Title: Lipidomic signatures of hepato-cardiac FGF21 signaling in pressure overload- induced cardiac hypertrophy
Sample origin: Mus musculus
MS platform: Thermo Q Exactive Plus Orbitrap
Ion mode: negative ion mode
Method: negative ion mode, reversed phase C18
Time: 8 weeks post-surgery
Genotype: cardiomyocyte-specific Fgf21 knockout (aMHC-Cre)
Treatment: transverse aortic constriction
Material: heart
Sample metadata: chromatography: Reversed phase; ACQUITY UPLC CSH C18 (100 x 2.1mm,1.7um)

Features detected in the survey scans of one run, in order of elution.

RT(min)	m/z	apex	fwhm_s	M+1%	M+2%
10.44	174.8869	6.0e4	202	-	-
10.45	762.6009	2.8e5	18	54	19
10.45	925.4904	2.3e5	11	56	-
10.45	164.8879	1.3e5	65	-	-
10.45	951.5598	9.8e4	16	-	-
10.47	843.5933	3.0e5	25	-	-
10.47	917.6071	1.9e5	12	61	24
10.47	839.6192	1.8e5	59	-	-
10.47	743.5973	1.7e5	15	50	-
10.47	821.6229	1.1e5	14	-	-
10.47	1141.8442	9.7e4	22	-	-
10.47	744.6143	9.6e4	12	-	-
10.47	871.6163	9.0e4	12	-	-
10.47	924.4917	7.8e4	12	-	-
10.48	876.4866	1.6e5	10	76	21
10.48	793.6005	9.6e4	14	67	-
10.49	569.0242	6.5e4	53	-	-
10.50	212.9972	6.8e4	5	-	-
10.52	789.5646	1.2e5	14	-	-
10.53	802.5774	1.3e5	10	-	-
10.55	840.6222	1.2e5	55	-	-
10.55	807.5753	7.5e4	6	-	-
10.58	816.6134	2.9e5	18	56	19
10.58	788.5611	2.3e5	12	-	-
10.58	702.5455	1.2e5	18	-	-
10.58	230.9880	6.6e4	15	-	-
10.60	304.8660	6.3e4	17	-	-
10.62	850.5615	5.8e4	12	-	-
10.63	245.8243	2.1e5	16	-	-
10.63	335.8566	1.1e5	15	-	-
10.64	243.8240	3.9e5	16	-	-
10.67	336.8562	3.4e5	14	-	-
10.67	198.9034	2.8e5	11	-	-
10.67	334.8555	2.2e5	16	-	-
10.67	333.8566	1.9e5	16	-	-
10.67	330.8575	1.7e5	16	-	-
10.67	198.8635	1.3e5	19	-	-
10.67	171.8842	9.5e4	12	-	-
10.67	247.8922	7.7e4	11	-	-
10.67	403.0215	6.3e4	124	-	-
10.68	794.5723	7.0e4	10	-	-
10.68	206.9719	5.9e4	27	-	-
10.68	205.8770	5.8e4	20	-	-
10.69	217.8776	1.7e5	12	-	-
10.69	202.8564	6.1e4	18	-	-
10.70	227.9065	1.3e5	16	-	-
10.70	338.8580	1.2e5	17	-	-
10.70	332.8559	1.1e5	14	-	-
10.70	359.8460	9.8e4	18	-	-
10.70	182.9183	8.5e4	19	-	-
10.70	247.8237	6.7e4	11	-	-
10.70	804.5786	6.1e4	22	-	-
10.72	240.8250	3.5e5	16	-	-
10.72	186.8870	2.6e5	216	-	-
10.72	349.8170	8.7e4	12	-	-
10.72	212.9973	7.5e4	15	-	-
10.72	376.8363	6.0e4	12	-	-
10.73	183.9162	1.6e5	16	-	-
10.73	226.9086	9.4e4	16	-	-
10.75	358.8483	6.4e4	18	-	-
10.79	178.8577	1.1e5	20	-	-
10.79	224.9954	7.1e4	98	-	-
10.80	844.5946	1.3e5	31	-	-
10.81	251.1400	6.2e4	15	-	-
10.81	874.4761	6.2e4	11	-	-
10.81	463.0223	5.9e4	27	-	-
10.83	162.8872	1.0e5	30	-	-
10.83	235.1085	6.3e4	146	-	-
10.83	625.0497	6.2e4	16	-	-
10.83	421.0119	6.0e4	123	-	-
10.84	875.4733	1.8e5	9	-	-
10.84	365.0046	6.2e4	11	-	-
10.84	230.9872	6.0e4	11	-	-
10.85	826.4703	1.1e5	11	59	-
10.85	307.0022	6.9e4	57	-	-
10.85	160.8876	5.8e4	28	-	-
10.86	857.6669	3.8e5	11	20	-
10.86	342.8556	1.3e5	47	-	-
10.86	894.6239	8.6e4	9	-	-
10.86	445.0120	6.1e4	8	-	-
10.87	822.5803	1.5e5	21	56	-
10.87	876.4760	8.6e4	12	-	-
10.87	327.0076	7.3e4	15	-	-
10.89	756.5555	3.3e5	11	50	-
10.89	473.2828	1.5e5	23	-	-
10.90	308.9980	5.9e4	99	-	-
10.91	501.0363	6.8e4	50	-	-
10.92	849.5985	2.2e5	26	49	-
10.92	773.5902	1.1e5	13	-	-
10.92	900.5957	1.1e5	24	-	-
10.92	948.5911	5.8e4	10	-	-
10.94	188.9971	7.9e4	191	-	-
10.94	341.8577	7.4e4	33	-	-
10.94	451.0392	6.2e4	134	-	-
10.94	870.6236	5.9e4	17	-	-
10.95	980.5393	1.4e5	20	-	-
10.95	212.9973	8.3e4	33	-	-
10.97	831.6519	3.4e5	14	-	-
10.97	772.5874	1.9e5	18	-	-
10.97	946.5856	1.7e5	25	68	-
10.98	981.5379	2.0e5	24	71	-
10.98	180.9724	8.5e4	15	-	-
10.99	315.0077	7.7e4	50	-	-
10.99	519.0269	5.8e4	47	-	-
11.00	159.0551	6.7e4	43	-	-
11.02	193.9258	1.1e5	310	-	-
11.04	395.0154	6.4e4	56	-	-
11.04	397.0309	6.2e4	88	-	-
11.04	417.0175	6.1e4	78	-	-
11.04	587.0529	6.0e4	11	-	-
11.04	391.0025	5.9e4	55	-	-
11.06	746.6153	9.2e4	12	-	-
11.06	543.0465	6.6e4	107	-	-
11.06	429.0369	6.3e4	71	-	-
11.06	643.0407	6.1e4	45	-	-
11.06	284.9970	5.9e4	95	-	-
11.09	245.0039	6.8e4	7	-	-
11.11	845.5954	6.0e4	30	-	-
11.13	627.5324	2.1e5	9	35	-
11.13	724.5197	1.3e5	7	51	-
11.13	768.5560	1.1e5	11	57	-
11.13	675.0471	6.3e4	84	-	-
11.17	245.0039	6.1e4	4	-	-
11.22	228.9051	6.6e4	98	-	-
11.23	359.8461	1.1e5	44	-	-
11.23	230.9882	6.0e4	14	-	-
11.26	882.6243	3.4e5	14	59	17
11.26	178.8577	1.2e5	18	-	-
11.26	245.0042	7.3e4	39	-	-
11.27	212.9101	1.6e5	84	-	-
11.27	611.0341	6.1e4	44	-	-
11.30	325.1809	1.2e5	31	-	-
11.30	177.8879	5.8e4	204	-	-
11.32	349.8171	9.5e4	111	-	-
11.32	176.8583	7.9e4	12	-	-
11.35	730.5676	6.9e4	13	-	-
11.37	802.5769	1.9e5	12	79	-
11.38	729.5643	2.7e5	13	-	-
11.38	230.9880	7.4e4	4	-	-
11.40	227.9066	1.8e5	115	-	-
11.40	908.6403	1.1e5	15	-	-
11.40	212.9973	6.8e4	18	-	-
11.43	519.0269	6.0e4	81	-	-
11.43	764.5611	5.8e4	13	-	-
11.44	178.8577	1.3e5	9	-	-
11.46	209.0035	8.2e4	133	-	-
11.46	332.9984	6.2e4	67	-	-
11.47	774.5452	2.5e5	3	49	-
11.47	850.5617	1.4e5	3	-	-
11.47	210.8479	1.4e5	10	-	-
11.47	804.5784	1.1e5	3	-	-
11.47	854.5925	1.0e5	8	-	-
11.47	750.5458	9.0e4	9	-	-
11.47	176.8582	7.2e4	15	-	-
11.47	208.8484	6.3e4	11	-	-
11.47	214.8458	5.9e4	51	-	-
11.49	218.8773	1.3e5	64	-	-
11.49	746.6154	7.4e4	17	-	-
11.49	156.8970	5.8e4	88	-	-
11.49	244.9168	5.8e4	125	-	-
11.51	399.0100	6.5e4	34	-	-
11.56	790.5768	7.1e4	15	45	-
11.60	800.6270	1.8e5	10	53	-
11.63	752.5605	2.6e5	15	50	-
11.64	183.9162	2.2e5	116	-	-
11.64	653.5481	1.4e5	9	44	-
11.64	806.6485	1.3e5	15	-	-
11.64	819.6516	7.6e4	15	-	-
11.65	218.8773	1.3e5	18	-	-
11.65	325.1809	1.2e5	5	-	-
11.65	172.8886	8.0e4	139	-	-
11.65	211.8492	7.0e4	53	-	-
11.67	806.5717	1.8e5	13	63	-
11.67	178.8577	1.3e5	8	-	-
11.67	750.5338	7.6e4	8	-	-
11.68	805.6452	2.4e5	15	-	-
11.69	884.6402	1.3e5	18	-	-
11.69	714.5453	7.4e4	14	-	-
11.71	176.8582	6.3e4	9	-	-
11.72	244.8290	6.9e4	18	-	-
11.73	178.8576	1.4e5	3	-	-
11.73	747.5651	1.1e5	13	-	-
11.74	844.4809	8.0e4	11	-	-
11.74	885.6431	6.0e4	26	-	-
11.76	893.4854	9.1e4	15	65	-
11.78	176.8582	7.4e4	5	-	-
11.78	339.7882	6.8e4	71	-	-
11.83	301.8663	1.0e5	23	-	-
11.83	175.8877	8.6e4	216	-	-
11.84	178.8577	1.6e5	11	-	-
11.84	244.9034	7.1e4	4	-	-
11.85	219.8780	2.3e5	208	-	-
11.85	332.8560	2.1e5	113	-	-
11.85	764.5608	2.0e5	11	-	-
11.87	155.8858	2.7e5	212	-	-
11.87	178.9767	6.4e4	84	-	-
11.90	1381.8584	8.7e4	10	54	-
11.91	765.5643	1.0e5	9	25	-
11.94	218.8773	1.4e5	7	-	-
11.95	778.5769	1.6e5	23	-	-
